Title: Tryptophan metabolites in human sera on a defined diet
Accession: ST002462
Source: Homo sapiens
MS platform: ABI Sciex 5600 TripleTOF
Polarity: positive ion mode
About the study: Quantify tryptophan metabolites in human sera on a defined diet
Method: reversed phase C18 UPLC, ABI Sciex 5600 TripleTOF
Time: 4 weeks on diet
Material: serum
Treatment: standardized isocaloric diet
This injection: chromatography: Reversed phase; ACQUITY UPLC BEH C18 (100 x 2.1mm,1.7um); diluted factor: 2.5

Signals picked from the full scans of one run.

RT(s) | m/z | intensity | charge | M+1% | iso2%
117 | 150.945 | 2.5e2 | - | - | -
117 | 219.129 | 1.7e2 | - | - | -
117 | 95.093 | 8.8e1 | - | - | -
117 | 69.016 | 4.3e1 | - | - | -
120 | 113.142 | 1.3e2 | - | - | -
120 | 177.073 | 9.6e1 | - | - | -
120 | 163.090 | 9.2e1 | - | - | -
120 | 159.131 | 9.1e1 | - | - | -
120 | 135.130 | 8.4e1 | - | - | -
120 | 146.095 | 7.8e1 | - | - | -
120 | 141.084 | 6.7e1 | - | - | -
120 | 115.086 | 6.0e1 | - | - | -
122 | 167.073 | 1.8e2 | - | - | -
122 | 112.086 | 1.0e2 | - | - | -
122 | 171.096 | 9.8e1 | - | - | -
122 | 127.086 | 4.6e1 | - | - | -
122 | 81.039 | 4.0e1 | - | - | -
124 | 162.074 | 9.7e2 | - | - | -
124 | 145.046 | 4.8e2 | - | - | -
124 | 367.195 | 4.1e2 | - | - | -
124 | 146.042 | 2.3e2 | - | - | -
124 | 130.098 | 2.0e2 | - | - | -
124 | 109.039 | 1.6e2 | - | - | -
124 | 141.178 | 1.4e2 | - | - | -
124 | 102.100 | 1.3e2 | - | - | -
124 | 146.951 | 1.1e2 | - | - | -
124 | 163.129 | 9.6e1 | - | - | -
124 | 135.092 | 6.2e1 | - | - | -
124 | 184.152 | 5.8e1 | - | - | -
124 | 173.978 | 5.7e1 | - | - | -
127 | 136.088 | 4.7e2 | - | - | -
127 | 94.073 | 2.9e2 | - | - | -
127 | 146.073 | 2.2e2 | - | - | -
127 | 279.126 | 1.7e2 | - | - | -
127 | 150.069 | 1.1e2 | - | - | -
127 | 285.856 | 9.2e1 | - | - | -
127 | 183.123 | 7.8e1 | - | - | -
127 | 166.916 | 6.1e1 | - | - | -
129 | 113.973 | 4.7e2 | - | - | -
129 | 190.954 | 2.0e2 | - | - | -
129 | 180.120 | 2.0e2 | - | - | -
129 | 192.054 | 2.0e2 | - | - | -
129 | 128.079 | 1.9e2 | - | - | -
129 | 141.003 | 1.7e2 | - | - | -
129 | 234.009 | 1.6e2 | - | - | -
129 | 144.080 | 1.5e2 | - | - | -
129 | 293.892 | 1.3e2 | - | - | -
129 | 185.111 | 1.3e2 | - | - | -
129 | 147.128 | 1.1e2 | - | - | -
129 | 141.109 | 1.1e2 | - | - | -
129 | 271.297 | 1.1e2 | - | - | -
129 | 189.978 | 1.0e2 | - | - | -
129 | 224.096 | 1.0e2 | - | - | -
129 | 182.084 | 9.5e1 | - | - | -
129 | 226.936 | 9.0e1 | - | - | -
129 | 275.920 | 8.7e1 | - | - | -
129 | 108.054 | 7.0e1 | - | - | -
129 | 199.128 | 7.0e1 | - | - | -
129 | 122.974 | 6.4e1 | - | - | -
129 | 104.018 | 5.6e1 | - | - | -
129 | 211.167 | 5.6e1 | - | - | -
129 | 139.052 | 5.5e1 | - | - | -
131 | 173.096 | 2.8e2 | - | - | -
131 | 206.999 | 7.7e1 | - | - | -
131 | 197.150 | 5.2e1 | - | - | -
134 | 203.994 | 3.7e2 | - | - | -
134 | 155.018 | 3.2e2 | - | - | -
134 | 189.027 | 3.2e2 | - | - | -
134 | 153.002 | 2.5e2 | - | - | -
134 | 175.995 | 2.1e2 | - | - | -
134 | 208.966 | 1.8e2 | - | - | -
134 | 160.114 | 1.7e2 | - | - | -
134 | 253.984 | 1.3e2 | - | - | -
134 | 186.131 | 1.0e2 | - | - | -
134 | 142.979 | 9.3e1 | - | - | -
134 | 239.263 | 8.4e1 | - | - | -
134 | 130.085 | 7.7e1 | - | - | -
134 | 151.092 | 6.9e1 | - | - | -
134 | 257.278 | 6.5e1 | - | - | -
136 | 91.061 | 5.4e2 | - | - | -
136 | 118.076 | 1.9e2 | - | - | -
136 | 250.068 | 1.7e2 | - | - | -
136 | 165.079 | 9.3e1 | - | - | -
136 | 122.071 | 5.9e1 | - | - | -
136 | 100.048 | 5.3e1 | - | - | -
138 | 188.088 | 6.1e2 | 1 | 17 | -
138 | 93.077 | 3.3e2 | - | - | -
138 | 148.090 | 3.2e2 | - | - | -
140 | 185.148 | 9.4e1 | - | - | -
143 | 183.131 | 5.7e2 | - | - | -
143 | 187.079 | 1.5e2 | - | - | -
143 | 169.064 | 1.1e2 | - | - | -
143 | 83.056 | 1.1e2 | - | - | -
145 | 465.505 | 2.1e2 | - | - | -
145 | 249.083 | 1.3e2 | - | - | -
145 | 381.327 | 1.3e2 | - | - | -
145 | 371.363 | 1.2e2 | - | - | -
145 | 172.997 | 1.2e2 | - | - | -
145 | 192.053 | 9.7e1 | - | - | -
145 | 200.114 | 8.3e1 | - | - | -
145 | 190.127 | 7.8e1 | - | - | -
145 | 172.150 | 6.7e1 | - | - | -
145 | 147.060 | 5.6e1 | - | - | -
145 | 123.128 | 5.6e1 | - | - | -
147 | 167.073 | 5.7e2 | - | - | -
147 | 151.077 | 1.5e2 | - | - | -
147 | 161.113 | 5.9e1 | - | - | -
150 | 184.116 | 1.3e2 | - | - | -
150 | 156.117 | 1.1e2 | - | - | -
150 | 230.128 | 1.0e2 | - | - | -
150 | 185.061 | 1.0e2 | - | - | -
150 | 160.982 | 1.0e2 | - | - | -
150 | 188.112 | 8.7e1 | - | - | -
150 | 223.933 | 8.1e1 | - | - | -
150 | 209.112 | 6.5e1 | - | - | -
150 | 121.038 | 5.5e1 | - | - | -
150 | 130.172 | 3.8e1 | - | - | -
152 | 153.069 | 1.6e2 | - | - | -
152 | 113.044 | 1.2e2 | - | - | -
152 | 246.888 | 1.0e2 | - | - | -
152 | 97.072 | 5.7e1 | - | - | -
152 | 255.262 | 4.8e1 | - | - | -
154 | 152.086 | 1.5e2 | - | - | -
154 | 229.976 | 1.1e2 | - | - | -
154 | 157.115 | 1.1e2 | - | - | -
154 | 115.949 | 8.7e1 | - | - | -
154 | 153.109 | 8.0e1 | - | - | -
154 | 99.125 | 6.6e1 | - | - | -
157 | 218.952 | 6.8e1 | - | - | -
157 | 182.981 | 6.5e1 | - | - | -
157 | 81.039 | 5.9e1 | - | - | -
157 | 108.090 | 5.3e1 | - | - | -
157 | 55.057 | 3.7e1 | - | - | -
159 | 117.945 | 9.6e2 | 1 | 8 | -
159 | 89.947 | 8.3e2 | - | - | -
159 | 195.933 | 7.7e2 | - | - | -
159 | 145.944 | 6.0e2 | 1 | 13 | -
159 | 211.131 | 4.5e2 | - | - | -
159 | 185.101 | 3.4e2 | - | - | -
159 | 186.976 | 3.3e2 | - | - | -
159 | 243.110 | 3.0e2 | - | - | -
159 | 111.089 | 2.2e2 | - | - | -
159 | 167.087 | 2.2e2 | - | - | -
159 | 351.344 | 2.1e2 | - | - | -
159 | 358.243 | 2.1e2 | - | - | -
159 | 121.075 | 2.0e2 | - | - | -
159 | 94.973 | 1.9e2 | - | - | -
159 | 140.001 | 1.8e2 | - | - | -
159 | 275.922 | 1.7e2 | - | - | -
159 | 167.935 | 1.7e2 | - | - | -
159 | 385.355 | 1.7e2 | - | - | -
159 | 392.337 | 1.6e2 | - | - | -
159 | 141.004 | 1.6e2 | - | - | -
159 | 354.366 | 1.5e2 | - | - | -
159 | 245.884 | 1.4e2 | - | - | -
159 | 107.959 | 1.3e2 | - | - | -
159 | 169.213 | 1.2e2 | - | - | -
159 | 85.108 | 1.2e2 | - | - | -
159 | 111.972 | 1.1e2 | - | - | -
159 | 188.080 | 1.1e2 | - | - | -
159 | 281.085 | 1.1e2 | - | - | -
159 | 129.066 | 1.1e2 | - | - | -
159 | 158.134 | 1.1e2 | - | - | -
159 | 253.208 | 1.1e2 | - | - | -
159 | 129.984 | 1.0e2 | - | - | -
159 | 219.993 | 9.9e1 | - | - | -
159 | 196.933 | 9.4e1 | - | - | -
159 | 171.015 | 9.3e1 | - | - | -
159 | 141.998 | 8.9e1 | - | - | -
159 | 295.889 | 8.6e1 | - | - | -
159 | 144.974 | 8.5e1 | - | - | -
159 | 212.906 | 8.5e1 | - | - | -
159 | 119.098 | 8.2e1 | - | - | -
159 | 191.956 | 8.2e1 | - | - | -
159 | 108.054 | 8.0e1 | - | - | -
159 | 160.075 | 7.4e1 | - | - | -
159 | 123.092 | 7.0e1 | - | - | -
159 | 227.166 | 6.3e1 | - | - | -
159 | 104.018 | 5.9e1 | - | - | -
159 | 186.168 | 5.7e1 | - | - | -
159 | 158.018 | 5.1e1 | - | - | -
159 | 221.141 | 5.0e1 | - | - | -
159 | 99.088 | 4.1e1 | - | - | -
159 | 99.956 | 4.1e1 | - | - | -
161 | 114.981 | 3.4e2 | - | - | -
161 | 71.934 | 2.1e2 | - | - | -
161 | 171.082 | 1.9e2 | - | - | -
161 | 69.049 | 1.5e2 | - | - | -
161 | 73.950 | 1.4e2 | - | - | -
161 | 163.093 | 8.0e1 | - | - | -
161 | 183.085 | 7.1e1 | - | - | -
161 | 57.073 | 3.8e1 | - | - | -
163 | 157.982 | 4.1e2 | - | - | -
163 | 199.130 | 2.3e2 | - | - | -
163 | 176.127 | 1.7e2 | - | - | -
163 | 109.074 | 1.5e2 | - | - | -
163 | 239.114 | 1.5e2 | - | - | -
163 | 137.077 | 1.0e2 | - | - | -
163 | 103.966 | 1.0e2 | - | - | -
163 | 194.102 | 9.9e1 | - | - | -
163 | 84.952 | 9.0e1 | - | - | -
163 | 102.021 | 9.0e1 | - | - | -
163 | 163.128 | 8.0e1 | - | - | -
163 | 369.397 | 7.7e1 | - | - | -
163 | 91.513 | 6.9e1 | - | - | -
163 | 163.957 | 6.8e1 | - | - | -
163 | 121.111 | 5.9e1 | - | - | -
163 | 84.087 | 5.7e1 | - | - | -
163 | 122.091 | 5.4e1 | - | - | -
163 | 150.040 | 4.9e1 | - | - | -
163 | 155.987 | 4.4e1 | - | - | -
166 | 56.053 | 9.8e1 | - | - | -
166 | 75.049 | 7.5e1 | - | - | -
166 | 70.070 | 5.4e1 | - | - | -
166 | 102.063 | 4.4e1 | - | - | -
166 | 75.951 | 4.3e1 | - | - | -
168 | 124.977 | 6.3e2 | - | - | -
168 | 115.974 | 4.0e2 | - | - | -
168 | 100.965 | 2.9e2 | - | - | -
168 | 126.971 | 2.6e2 | - | - | -
168 | 234.009 | 2.6e2 | - | - | -
168 | 101.973 | 2.4e2 | - | - | -
168 | 173.096 | 2.3e2 | - | - | -
168 | 262.889 | 2.2e2 | - | - | -
168 | 225.985 | 2.1e2 | - | - | -
168 | 155.098 | 1.9e2 | - | - | -
168 | 258.916 | 1.9e2 | - | - | -
168 | 201.978 | 1.7e2 | - | - | -
168 | 125.997 | 1.6e2 | - | - | -
168 | 243.909 | 1.6e2 | - | - | -
168 | 95.057 | 1.5e2 | - | - | -
168 | 355.117 | 1.3e2 | - | - | -
168 | 143.095 | 1.3e2 | - | - | -
168 | 156.119 | 1.3e2 | - | - | -
168 | 122.072 | 1.2e2 | - | - | -
168 | 241.910 | 1.2e2 | - | - | -
168 | 209.966 | 1.2e2 | - | - | -
168 | 154.981 | 1.1e2 | - | - | -
168 | 185.004 | 1.1e2 | - | - | -
168 | 138.068 | 1.1e2 | - | - | -
168 | 101.948 | 1.0e2 | - | - | -
168 | 158.171 | 8.9e1 | - | - | -
168 | 137.109 | 8.3e1 | - | - | -
168 | 165.108 | 7.8e1 | - | - | -
168 | 116.939 | 7.7e1 | - | - | -
170 | 53.016 | 3.2e2 | - | - | -
170 | 161.028 | 2.0e2 | - | - | -
170 | 81.076 | 6.7e1 | - | - | -
173 | 189.064 | 9.0e2 | - | - | -
173 | 217.130 | 8.7e2 | - | - | -
173 | 203.073 | 8.1e2 | - | - | -
173 | 110.070 | 7.3e2 | - | - | -
173 | 141.972 | 6.8e2 | - | - | -
173 | 218.109 | 6.6e2 | - | - | -
173 | 159.980 | 6.6e2 | - | - | -
173 | 136.075 | 6.5e2 | - | - | -
173 | 143.973 | 6.4e2 | - | - | -
173 | 98.969 | 6.4e2 | - | - | -
173 | 335.164 | 6.3e2 | - | - | -
173 | 194.138 | 6.0e2 | - | - | -
173 | 208.967 | 6.0e2 | - | - | -
173 | 113.973 | 5.9e2 | - | - | -
173 | 225.282 | 5.4e2 | - | - | -
173 | 371.362 | 5.0e2 | - | - | -
173 | 200.096 | 4.9e2 | 1 | 24 | -
173 | 241.280 | 4.8e2 | - | - | -
173 | 144.116 | 4.8e2 | - | - | -
173 | 140.106 | 4.5e2 | - | - | -
173 | 130.062 | 4.1e2 | - | - | -
173 | 146.131 | 3.5e2 | - | - | -
173 | 110.019 | 3.4e2 | - | - | -
173 | 128.983 | 3.3e2 | - | - | -
173 | 84.966 | 3.2e2 | - | - | -
173 | 218.009 | 3.1e2 | - | - | -
173 | 117.970 | 3.0e2 | - | - | -
173 | 114.064 | 3.0e2 | - | - | -
173 | 90.956 | 2.3e2 | - | - | -
173 | 116.082 | 2.2e2 | - | - | -
173 | 202.973 | 2.2e2 | - | - | -
173 | 86.067 | 2.1e2 | - | - | -
173 | 96.054 | 2.0e2 | - | - | -
173 | 215.998 | 2.0e2 | - | - | -
173 | 369.361 | 2.0e2 | - | - | -
173 | 125.073 | 1.7e2 | - | - | -
173 | 141.081 | 1.6e2 | - | - | -
173 | 139.053 | 1.6e2 | - | - | -
173 | 131.129 | 1.6e2 | - | - | -
173 | 128.005 | 1.6e2 | - | - | -
173 | 140.083 | 1.2e2 | - | - | -
173 | 100.941 | 1.0e2 | - | - | -
175 | 68.016 | 1.0e3 | - | - | -
175 | 99.977 | 4.3e2 | - | - | -
175 | 97.975 | 4.3e2 | - | - | -
175 | 128.962 | 3.3e2 | - | - | -
175 | 55.937 | 2.7e2 | - | - | -
175 | 60.048 | 2.2e2 | - | - | -
175 | 56.968 | 2.2e2 | - | - | -
175 | 87.950 | 7.8e1 | - | - | -
177 | 391.331 | 1.0e3 | - | - | -
177 | 353.358 | 9.5e2 | - | - | -
177 | 220.137 | 5.4e2 | - | - | -
177 | 397.258 | 3.6e2 | - | - | -
177 | 239.263 | 3.4e2 | - | - | -
177 | 127.064 | 3.3e2 | - | - | -
177 | 465.499 | 3.1e2 | - | - | -
177 | 151.127 | 2.7e2 | - | - | -
177 | 271.293 | 2.4e2 | - | - | -
177 | 122.975 | 1.6e2 | - | - | -
177 | 113.117 | 1.5e2 | - | - | -
182 | 160.093 | 8.6e2 | - | - | -
182 | 160.111 | 8.1e2 | 1 | 12 | -
182 | 91.061 | 4.8e2 | - | - | -
182 | 130.171 | 2.1e2 | - | - | -
182 | 113.069 | 1.5e2 | - | - | -
182 | 181.068 | 1.2e2 | - | - | -
184 | 171.165 | 6.3e1 | - | - | -
189 | 135.130 | 5.3e1 | - | - | -
191 | 117.945 | 9.4e2 | - | - | -
191 | 145.944 | 6.7e2 | - | - | -
191 | 182.098 | 4.9e2 | - | - | -
191 | 236.968 | 4.6e2 | - | - | -
191 | 128.963 | 4.2e2 | - | - | -
191 | 143.973 | 4.1e2 | - | - | -
191 | 341.135 | 3.9e2 | - | - | -
191 | 158.099 | 3.2e2 | - | - | -
191 | 190.953 | 3.2e2 | - | - | -
191 | 145.969 | 2.9e2 | - | - | -
191 | 126.982 | 2.8e2 | - | - | -
191 | 131.980 | 2.6e2 | - | - | -
191 | 156.982 | 2.6e2 | - | - | -
191 | 195.141 | 2.6e2 | - | - | -
191 | 112.085 | 2.4e2 | - | - | -
191 | 279.191 | 2.2e2 | - | - | -
191 | 100.083 | 2.2e2 | - | - | -
191 | 193.144 | 2.1e2 | - | - | -
191 | 122.975 | 2.1e2 | - | - | -
191 | 313.179 | 2.0e2 | - | - | -
191 | 383.341 | 1.9e2 | - | - | -
191 | 239.116 | 1.8e2 | - | - | -
191 | 122.092 | 1.7e2 | - | - | -
191 | 184.904 | 1.5e2 | - | - | -
191 | 186.131 | 1.3e2 | - | - | -
191 | 90.514 | 1.3e2 | - | - | -
191 | 119.097 | 1.2e2 | - | - | -
191 | 116.982 | 1.2e2 | - | - | -
191 | 107.058 | 1.2e2 | - | - | -
191 | 115.951 | 1.2e2 | - | - | -
191 | 138.067 | 1.2e2 | - | - | -
191 | 392.338 | 1.2e2 | - | - | -
191 | 101.948 | 1.1e2 | - | - | -
191 | 189.028 | 1.0e2 | - | - | -
191 | 271.295 | 9.8e1 | - | - | -
191 | 109.038 | 7.2e1 | - | - | -
191 | 200.113 | 7.0e1 | - | - | -
191 | 88.082 | 4.6e1 | - | - | -
193 | 159.064 | 9.5e2 | - | - | -
193 | 185.102 | 7.1e2 | - | - | -
193 | 155.086 | 6.5e2 | - | - | -
193 | 137.072 | 6.5e2 | - | - | -
193 | 225.099 | 5.1e2 | - | - | -
193 | 61.043 | 4.5e2 | - | - | -
193 | 149.074 | 2.7e2 | - | - | -
193 | 109.074 | 2.5e2 | - | - | -
193 | 167.087 | 2.5e2 | - | - | -
193 | 121.076 | 1.8e2 | - | - | -
193 | 81.076 | 1.8e2 | - | - | -
193 | 85.035 | 8.9e1 | - | - | -
196 | 121.039 | 1.7e2 | - | - | -
196 | 230.128 | 1.4e2 | - | - | -
196 | 130.021 | 8.5e1 | - | - | -
196 | 79.059 | 6.0e1 | - | - | -
196 | 227.128 | 5.6e1 | - | - | -
198 | 97.072 | 1.0e2 | - | - | -
198 | 98.068 | 6.8e1 | - | - | -
198 | 105.078 | 4.4e1 | - | - | -
200 | 159.979 | 3.6e2 | - | - | -
200 | 143.096 | 1.5e2 | - | - | -
200 | 115.095 | 1.2e2 | - | - | -
203 | 139.089 | 4.2e2 | - | - | -
203 | 126.103 | 3.6e2 | - | - | -
203 | 203.114 | 3.2e2 | - | - | -
203 | 59.052 | 2.5e2 | - | - | -
203 | 111.090 | 1.1e2 | - | - | -
203 | 160.090 | 5.7e1 | - | - | -
203 | 100.119 | 3.1e1 | - | - | -
205 | 210.947 | 7.8e2 | - | - | -
205 | 158.133 | 5.8e2 | - | - | -
205 | 177.967 | 3.8e2 | - | - | -
205 | 199.119 | 3.5e2 | - | - | -
205 | 101.068 | 3.1e2 | - | - | -
205 | 136.935 | 2.8e2 | - | - | -
205 | 170.098 | 2.8e2 | - | - | -
205 | 145.063 | 1.7e2 | - | - | -
205 | 198.096 | 1.6e2 | - | - | -
205 | 171.014 | 1.4e2 | - | - | -
205 | 212.998 | 1.4e2 | - | - | -
205 | 143.048 | 1.4e2 | - | - | -
205 | 193.941 | 1.3e2 | - | - | -
205 | 227.167 | 1.3e2 | - | - | -
205 | 268.998 | 1.2e2 | - | - | -
